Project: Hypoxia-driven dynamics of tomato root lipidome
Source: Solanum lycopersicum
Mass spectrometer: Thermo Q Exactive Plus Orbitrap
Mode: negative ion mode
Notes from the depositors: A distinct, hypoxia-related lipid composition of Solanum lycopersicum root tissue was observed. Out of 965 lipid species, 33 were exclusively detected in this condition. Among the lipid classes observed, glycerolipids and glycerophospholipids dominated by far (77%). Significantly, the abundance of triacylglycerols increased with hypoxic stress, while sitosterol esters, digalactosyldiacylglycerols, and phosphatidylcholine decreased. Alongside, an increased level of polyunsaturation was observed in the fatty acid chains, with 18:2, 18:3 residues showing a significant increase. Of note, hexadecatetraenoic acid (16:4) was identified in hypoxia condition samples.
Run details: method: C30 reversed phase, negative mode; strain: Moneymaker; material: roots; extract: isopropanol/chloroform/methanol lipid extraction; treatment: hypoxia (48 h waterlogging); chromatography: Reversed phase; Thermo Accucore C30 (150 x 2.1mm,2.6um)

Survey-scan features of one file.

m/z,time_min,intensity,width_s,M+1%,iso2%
986.660,21.16,7.0e4,8,-,-
119.933,21.16,6.3e4,53,-,-
226.978,21.18,5.9e5,61,-,-
130.928,21.18,3.9e5,16,-,-
134.921,21.18,2.3e5,27,-,-
112.946,21.18,1.5e5,18,-,-
115.880,21.18,1.3e5,34,-,-
159.040,21.18,1.1e5,10,-,-
116.931,21.18,1.1e5,133,-,-
158.911,21.18,1.0e5,32,-,-
116.887,21.18,8.5e4,45,-,-
144.980,21.18,6.7e4,42,-,-
144.867,21.18,6.0e4,27,-,-
188.887,21.21,1.3e5,207,-,-
116.968,21.21,9.2e4,35,-,-
798.602,21.21,6.6e4,8,69,-
902.694,21.26,3.7e5,16,53,18
637.589,21.26,6.3e4,10,-,-
764.603,21.29,8.6e4,10,54,-
679.568,21.32,2.2e5,10,62,-
158.981,21.32,1.5e5,26,-,-
696.615,21.32,1.4e5,11,55,-
158.989,21.37,5.5e4,61,-,-
112.980,21.42,2.4e5,51,-,-
974.722,21.42,2.0e5,11,68,17
135.894,21.42,1.0e5,30,-,-
158.983,21.42,9.1e4,11,-,-
144.916,21.42,7.9e4,64,-,-
114.933,21.45,6.8e5,26,-,-
115.915,21.45,1.6e5,30,-,-
158.968,21.45,1.5e5,29,-,-
115.925,21.45,6.5e4,22,-,-
130.928,21.47,3.5e5,22,-,-
146.922,21.47,2.9e5,37,-,-
822.633,21.47,6.1e4,8,-,-
984.645,21.50,1.6e5,10,58,34
115.915,21.50,1.2e5,18,-,-
671.488,21.50,1.2e5,10,40,-
159.041,21.50,7.6e4,16,-,-
938.655,21.50,7.5e4,11,65,-
438.209,21.50,6.4e4,40,-,-
752.603,21.53,1.7e5,11,50,-
684.615,21.56,3.4e5,11,58,15
947.533,21.58,6.7e4,10,-,-
948.533,21.61,6.6e4,10,-,-
100.925,21.63,3.8e5,8,-,-
644.181,21.63,2.1e5,41,28,-
896.639,21.63,8.7e4,10,55,-
112.991,21.66,5.8e4,162,-,-
113.023,21.69,2.7e5,77,-,-
115.959,21.69,1.5e5,88,-,-
696.615,21.71,3.9e5,10,44,13
810.593,21.71,2.1e5,10,51,21
115.915,21.71,1.5e5,38,-,-
130.928,21.74,3.6e5,24,-,-
764.602,21.74,2.3e5,8,40,-
256.906,21.74,1.8e5,24,-,-
100.945,21.74,7.0e4,14,-,-
244.849,21.74,5.9e4,13,-,-
201.858,21.77,2.3e5,22,-,-
303.899,21.77,2.1e5,21,-,-
134.921,21.77,2.1e5,13,-,-
274.896,21.77,1.5e5,19,-,-
900.670,21.77,1.1e5,10,46,-
198.864,21.77,1.0e5,26,-,-
127.039,21.77,7.8e4,38,-,-
200.851,21.77,7.4e4,19,-,-
294.950,21.77,7.1e4,24,-,-
102.936,21.77,6.6e4,13,-,-
114.933,21.80,6.8e5,11,-,-
260.899,21.80,1.3e5,14,-,-
902.695,21.80,1.0e5,14,78,-
417.876,21.80,9.3e4,14,36,-
332.827,21.80,8.1e4,22,-,-
144.930,21.80,6.1e4,14,-,-
115.961,21.82,1.3e5,16,-,-
159.041,21.82,1.0e5,18,-,-
100.925,21.85,5.2e5,37,-,-
884.639,21.85,2.3e5,10,62,18
158.981,21.85,1.4e5,27,-,-
144.866,21.85,7.5e4,64,-,-
196.878,21.85,6.8e4,26,-,-
112.972,21.85,5.8e4,29,-,-
912.670,21.87,2.5e5,11,67,23
160.892,21.87,1.5e5,319,-,-
120.921,21.87,5.9e4,24,-,-
210.848,21.87,5.5e4,27,-,-
112.946,21.90,2.0e5,18,-,-
112.998,21.90,8.8e4,45,-,-
113.024,21.93,1.8e5,11,-,-
164.895,21.93,9.4e4,147,-,-
158.911,21.93,9.4e4,32,-,-
144.928,21.93,7.0e4,56,-,-
172.097,21.93,5.6e4,50,-,-
870.623,21.95,5.5e5,14,62,20
136.890,21.95,2.6e5,64,-,-
165.040,21.95,9.1e4,13,-,-
117.918,22.01,5.6e5,14,-,-
112.980,22.01,2.2e5,38,-,-
680.618,22.01,1.7e5,11,56,-
